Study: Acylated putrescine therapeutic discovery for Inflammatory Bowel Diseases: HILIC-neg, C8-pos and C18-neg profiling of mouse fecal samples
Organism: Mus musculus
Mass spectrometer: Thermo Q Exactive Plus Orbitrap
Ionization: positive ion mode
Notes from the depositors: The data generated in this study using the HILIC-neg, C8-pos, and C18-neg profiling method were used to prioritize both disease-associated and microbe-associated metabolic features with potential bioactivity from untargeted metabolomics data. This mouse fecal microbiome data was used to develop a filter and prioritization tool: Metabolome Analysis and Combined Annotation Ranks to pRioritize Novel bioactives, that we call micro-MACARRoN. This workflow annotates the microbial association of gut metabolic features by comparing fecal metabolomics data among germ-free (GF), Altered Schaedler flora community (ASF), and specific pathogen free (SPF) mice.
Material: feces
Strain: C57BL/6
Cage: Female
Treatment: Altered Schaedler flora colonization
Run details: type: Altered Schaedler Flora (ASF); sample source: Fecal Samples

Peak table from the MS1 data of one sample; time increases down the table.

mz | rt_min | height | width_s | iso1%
376.197 | 0.70 | 3.1e5 | 3 | -
488.307 | 0.70 | 3.1e5 | 2 | -
349.139 | 0.70 | 3.1e5 | 4 | -
272.149 | 0.70 | 3.1e5 | 3 | -
392.181 | 0.70 | 3.0e5 | 2 | -
309.181 | 0.70 | 3.0e5 | 4 | -
569.293 | 0.70 | 3.0e5 | 3 | -
351.176 | 0.70 | 2.9e5 | 4 | -
644.299 | 0.70 | 2.9e5 | 3 | -
450.234 | 0.70 | 2.9e5 | 3 | -
310.128 | 0.70 | 2.8e5 | 3 | -
300.201 | 0.70 | 2.8e5 | 3 | -
362.171 | 0.70 | 2.8e5 | 3 | -
281.092 | 0.70 | 2.7e5 | 3 | -
334.160 | 0.70 | 2.7e5 | 4 | -
292.175 | 0.70 | 2.7e5 | 3 | -
314.171 | 0.70 | 2.7e5 | 2 | -
347.159 | 0.70 | 2.6e5 | 4 | -
295.115 | 0.70 | 2.6e5 | 7 | -
271.128 | 0.70 | 2.6e5 | 4 | -
289.154 | 0.70 | 2.5e5 | 2 | -
374.207 | 0.70 | 2.5e5 | 2 | -
369.177 | 0.70 | 2.5e5 | 4 | -
465.270 | 0.70 | 2.5e5 | 3 | -
359.229 | 0.70 | 2.5e5 | 2 | -
332.217 | 0.70 | 2.5e5 | 2 | -
400.254 | 0.70 | 2.4e5 | 2 | -
354.184 | 0.70 | 2.4e5 | 3 | -
267.170 | 0.70 | 2.4e5 | 4 | -
287.160 | 0.70 | 2.3e5 | 3 | -
662.280 | 0.70 | 2.3e5 | 2 | -
329.154 | 0.70 | 2.2e5 | 3 | -
383.181 | 0.70 | 2.2e5 | 2 | -
395.181 | 0.70 | 2.2e5 | 4 | -
341.207 | 0.70 | 2.2e5 | 3 | -
265.154 | 0.70 | 1.3e6 | 4 | -
220.118 | 0.70 | 1.3e6 | 3 | -
475.325 | 0.70 | 1.2e6 | 3 | 30
274.237 | 0.70 | 1.2e6 | 3 | -
532.294 | 0.70 | 1.1e6 | 2 | -
879.381 | 0.70 | 1.1e6 | 2 | 55
286.139 | 0.70 | 1.1e6 | 3 | -
515.315 | 0.70 | 9.6e5 | 2 | 38
306.264 | 0.70 | 8.8e5 | 3 | -
661.305 | 0.70 | 8.4e5 | 3 | 34
496.273 | 0.70 | 8.0e5 | 2 | 44
1031.590 | 0.70 | 7.6e5 | 2 | 61
276.144 | 0.70 | 6.8e5 | 3 | -
354.202 | 0.70 | 6.5e5 | 4 | -
511.254 | 0.70 | 6.4e5 | 3 | -
515.285 | 0.70 | 6.4e5 | 3 | -
336.191 | 0.70 | 6.2e5 | 3 | -
358.197 | 0.70 | 5.7e5 | 3 | -
357.179 | 0.70 | 5.5e5 | 3 | -
225.123 | 0.70 | 5.5e5 | 10 | -
567.281 | 0.70 | 5.0e5 | 3 | -
323.160 | 0.70 | 5.0e5 | 5 | -
336.202 | 0.70 | 4.8e5 | 5 | -
414.270 | 0.70 | 4.7e5 | 3 | -
243.134 | 0.70 | 4.7e5 | 9 | -
304.176 | 0.70 | 4.6e5 | 6 | -
328.139 | 0.70 | 4.6e5 | 3 | -
300.155 | 0.70 | 4.5e5 | 3 | -
288.253 | 0.70 | 4.3e5 | 3 | -
401.159 | 0.70 | 4.2e5 | 3 | -
274.165 | 0.70 | 4.1e5 | 5 | -
337.176 | 0.70 | 4.1e5 | 8 | -
228.069 | 0.70 | 4.1e5 | 3 | -
348.201 | 0.70 | 3.9e5 | 3 | -
390.212 | 0.70 | 3.8e5 | 2 | -
399.260 | 0.70 | 3.8e5 | 4 | -
348.155 | 0.70 | 3.8e5 | 4 | -
316.175 | 0.70 | 3.7e5 | 3 | -
253.155 | 0.70 | 3.7e5 | 4 | -
393.223 | 0.70 | 3.6e5 | 3 | -
353.170 | 0.70 | 3.5e5 | 3 | -
392.218 | 0.70 | 3.5e5 | 4 | -
378.202 | 0.70 | 3.4e5 | 4 | -
317.113 | 0.70 | 3.4e5 | 3 | -
273.144 | 0.70 | 3.4e5 | 8 | -
568.313 | 0.70 | 3.4e5 | 3 | -
280.118 | 0.70 | 3.4e5 | 3 | -
277.154 | 0.70 | 3.4e5 | 3 | -
455.216 | 0.70 | 3.3e5 | 3 | -
249.111 | 0.70 | 3.3e5 | 6 | -
265.143 | 0.70 | 3.3e5 | 3 | -
334.186 | 0.70 | 3.2e5 | 6 | -
342.155 | 0.70 | 3.2e5 | 3 | -
667.286 | 0.70 | 3.1e5 | 2 | -
395.228 | 0.70 | 3.1e5 | 3 | -
651.361 | 0.70 | 3.1e5 | 3 | -
427.219 | 0.70 | 3.1e5 | 3 | -
502.322 | 0.70 | 3.1e5 | 2 | -
283.115 | 0.70 | 3.1e5 | 7 | -
643.238 | 0.70 | 3.0e5 | 3 | -
414.234 | 0.70 | 3.0e5 | 3 | -
378.165 | 0.70 | 3.0e5 | 3 | -
355.186 | 0.70 | 3.0e5 | 4 | -
667.237 | 0.70 | 3.0e5 | 2 | -
275.139 | 0.70 | 2.9e5 | 5 | -
